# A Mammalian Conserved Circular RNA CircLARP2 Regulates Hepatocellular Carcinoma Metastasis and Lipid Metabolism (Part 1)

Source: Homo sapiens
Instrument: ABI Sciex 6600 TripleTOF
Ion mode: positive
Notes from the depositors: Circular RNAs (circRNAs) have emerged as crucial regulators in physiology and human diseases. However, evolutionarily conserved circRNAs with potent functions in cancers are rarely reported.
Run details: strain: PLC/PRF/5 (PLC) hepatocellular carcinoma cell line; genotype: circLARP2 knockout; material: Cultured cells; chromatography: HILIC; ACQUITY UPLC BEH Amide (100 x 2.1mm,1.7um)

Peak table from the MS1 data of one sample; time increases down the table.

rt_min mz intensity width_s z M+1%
4.24 995.828 3.7e3 5 - -
4.24 1187.774 3.7e3 5 1 57
4.24 803.953 3.4e3 5 - -
4.24 771.815 2.6e3 9 - -
4.24 583.945 2.6e3 6 - -
4.24 1093.794 2.4e3 4 - -
4.25 407.962 1.2e4 5 1 18
4.25 866.941 8.8e3 5 1 36
4.25 964.918 5.5e3 5 - -
4.25 505.937 4.9e3 5 - -
4.25 575.870 4.5e3 5 - -
4.25 966.922 4.4e3 5 1 24
4.25 450.054 4.3e3 8 - -
4.25 897.846 4.1e3 5 - -
4.25 764.729 4.0e3 3 - -
4.25 607.000 3.6e3 7 - -
4.25 677.846 3.2e3 5 - -
4.25 236.183 2.7e3 7 - -
4.25 413.042 2.6e3 5 - -
4.26 675.847 8.3e3 5 - -
4.26 673.848 7.9e3 6 - -
4.26 727.907 7.2e3 6 - -
4.26 365.975 6.2e3 3 - -
4.26 674.990 5.9e3 5 1 29
4.26 744.920 4.6e3 5 - -
4.26 548.031 4.5e3 5 1 24
4.26 380.065 3.7e3 7 - -
4.26 577.872 3.4e3 6 - -
4.26 1062.903 3.3e3 4 1 64
4.26 207.372 3.1e3 6 - -
4.26 631.925 2.7e3 5 - -
4.27 267.998 1.2e4 5 - -
4.27 772.963 1.0e4 5 1 23
4.27 802.956 9.4e3 6 - -
4.27 729.903 4.3e3 5 - -
4.27 681.920 3.7e3 5 1 28
4.27 737.830 3.4e3 5 - -
4.27 739.826 2.6e3 6 - -
4.27 269.994 2.5e3 5 - -
4.29 742.063 2.2e4 3 1 27
4.29 433.976 8.0e3 5 - -
4.29 379.920 6.7e3 6 - -
4.29 387.993 6.1e3 5 - -
4.29 874.022 5.5e3 3 - -
4.29 776.049 5.0e3 5 1 39
4.29 746.921 5.0e3 4 - -
4.29 361.956 4.8e3 6 - -
4.29 381.921 4.1e3 4 - -
4.29 629.931 4.0e3 7 - -
4.29 844.035 3.9e3 4 - -
4.29 876.022 3.7e3 3 - -
4.29 798.979 3.6e3 3 - -
4.29 443.901 3.6e3 4 - -
4.29 938.016 3.0e3 3 - -
4.29 646.943 3.0e3 4 - -
4.29 655.014 2.9e3 3 - -
4.29 477.900 2.7e3 3 - -
4.29 1035.992 2.6e3 3 - -
4.29 940.016 2.5e3 3 - -
4.29 463.975 2.3e3 3 - -
4.29 256.981 2.3e3 7 - -
4.30 644.088 1.6e4 3 1 20
4.30 911.116 1.5e4 3 1 36
4.30 813.138 1.3e4 3 1 31
4.30 411.043 1.3e4 8 1 21
4.30 452.995 6.5e3 6 - -
4.30 437.046 5.2e3 6 1 21
4.30 196.072 5.2e3 5 - -
4.30 373.064 3.6e3 5 - -
4.30 281.947 2.9e3 6 - -
4.30 678.069 2.9e3 4 - -
4.30 381.058 2.5e3 6 - -
4.30 746.059 2.4e3 3 - -
4.30 290.015 2.4e3 5 - -
4.30 514.969 2.4e3 4 - -
4.30 718.019 2.3e3 2 - -
4.31 715.161 1.2e4 3 1 28
4.31 411.047 1.2e4 8 1 23
4.31 450.994 9.5e3 4 - -
4.31 505.047 9.0e3 4 - -
4.31 433.029 7.6e3 4 - -
4.31 459.063 7.4e3 4 - -
4.31 984.186 7.0e3 3 - -
4.31 1053.257 6.0e3 2 - -
4.31 452.989 5.9e3 4 - -
4.31 336.000 4.5e3 7 - -
4.31 550.107 4.3e3 3 - -
4.31 847.120 3.9e3 3 - -
4.31 263.978 3.7e3 5 - -
4.31 507.049 3.4e3 4 - -
4.31 435.023 2.9e3 4 - -
4.31 620.044 2.5e3 2 - -
4.32 530.136 1.3e4 4 1 21
4.32 192.039 7.6e3 16 - -
4.32 884.205 7.5e3 3 1 39
4.32 619.108 6.7e3 5 - -
4.32 361.090 6.0e3 4 1 20
4.32 749.144 5.2e3 4 - -
4.32 167.089 3.6e3 10 - -
4.32 621.102 2.8e3 4 - -
4.32 699.187 2.3e3 3 - -
4.33 322.053 9.1e3 6 1 10
4.33 121.083 5.0e3 12 - -
4.33 564.121 4.8e3 4 1 32
4.33 291.084 4.8e3 4 - -
4.33 614.078 4.4e3 4 - -
4.33 329.037 3.1e3 3 - -
4.33 152.056 2.5e3 8 - -
4.33 653.090 2.5e3 4 - -
4.33 158.118 2.3e3 2 - -
4.34 219.026 1.5e4 7 - -
4.34 262.052 7.5e3 4 - -
4.34 347.082 2.7e3 4 - -
4.34 445.031 2.4e3 5 - -
4.34 226.022 2.4e3 5 - -
4.36 130.085 3.9e3 5 - -
4.36 423.158 2.6e3 5 - -
4.37 172.107 5.0e3 4 - -
4.37 182.056 4.1e3 7 - -
4.38 180.087 2.6e3 8 - -
4.39 221.185 1.1e4 6 1 20
4.39 299.136 5.4e3 5 - -
4.39 144.102 4.9e3 13 1 13
4.39 235.075 3.5e3 6 - -
4.40 203.051 7.0e3 13 - -
4.40 272.278 3.5e3 6 - -
4.40 389.247 3.3e3 5 1 21
4.40 506.325 3.2e3 4 1 27
4.41 112.051 1.5e4 7 1 8
4.42 276.120 5.5e3 7 - -
4.42 117.726 5.2e3 7 - -
4.42 155.563 4.2e3 7 - -
4.42 339.099 3.2e3 7 - -
4.42 70.072 2.5e3 7 - -
4.44 432.235 4.2e3 7 - -
4.44 416.258 2.9e3 7 1 44
4.45 301.142 1.3e4 9 1 20
4.45 247.174 7.0e3 8 1 20
4.45 241.995 4.8e3 5 - -
4.45 85.836 3.6e3 7 - -
4.45 131.698 2.5e3 7 1 15
4.45 416.262 2.4e3 6 - -
4.46 69.069 2.0e4 7 - -
4.46 323.123 2.8e3 10 - -
4.47 339.095 3.6e3 9 - -
4.47 292.198 3.4e3 9 - -
4.47 379.165 2.7e3 5 - -
4.47 211.074 2.6e3 10 - -
4.48 279.065 1.3e4 5 - -
4.48 262.089 9.6e3 9 1 15
4.48 178.085 8.0e3 5 1 20
4.48 276.049 4.6e3 8 - -
4.48 238.094 3.8e3 7 1 19
4.48 175.119 2.9e3 7 - -
4.49 230.068 5.3e3 12 - -
4.49 176.065 3.2e3 12 - -
4.50 335.217 8.1e3 5 1 21
4.50 247.056 3.0e3 6 - -
4.50 196.081 2.6e3 6 - -
4.51 435.268 3.6e3 4 - -
4.52 256.094 1.8e4 4 1 13
4.52 222.097 1.2e4 11 - -
4.52 223.972 7.0e3 6 - -
4.52 234.035 5.4e3 3 - -
4.52 181.045 4.4e3 4 - -
4.52 96.043 2.4e3 7 - -
4.52 317.099 2.3e3 6 - -
4.53 261.054 1.1e4 11 - -
4.53 85.028 7.7e3 5 - -
4.53 197.019 7.2e3 3 - -
4.53 217.465 6.8e3 7 - -
4.53 481.034 2.6e3 5 - -
4.53 148.058 2.5e3 4 - -
4.53 465.063 2.3e3 5 - -
4.55 296.028 1.7e4 7 1 13
4.55 280.057 1.5e4 6 - -
4.55 168.064 1.4e4 7 1 17
4.55 124.088 2.7e3 5 - -
4.55 354.199 2.4e3 5 - -
4.56 397.078 8.7e3 10 1 29
4.56 568.286 5.6e3 5 1 40
4.56 126.054 3.7e3 9 - -
4.57 184.096 9.2e3 8 1 12
4.57 286.105 5.8e3 7 1 19
4.57 264.080 3.6e3 7 - -
4.57 90.054 2.8e3 8 - -
4.57 537.118 2.6e3 5 - -
4.59 254.150 1.3e4 9 - -
4.59 152.053 6.8e3 8 1 18
4.59 205.086 3.0e3 8 - -
4.59 319.099 2.9e3 10 - -
4.59 355.152 2.5e3 16 - -
4.60 144.065 8.3e3 14 1 10
4.60 102.054 7.1e3 9 - -
4.60 87.026 5.0e3 9 - -
4.60 229.153 3.1e3 5 - -
4.61 102.090 1.5e4 13 1 8
4.61 237.178 3.0e3 11 - -
4.61 61.010 2.4e3 9 - -
4.62 94.065 1.8e4 9 1 12
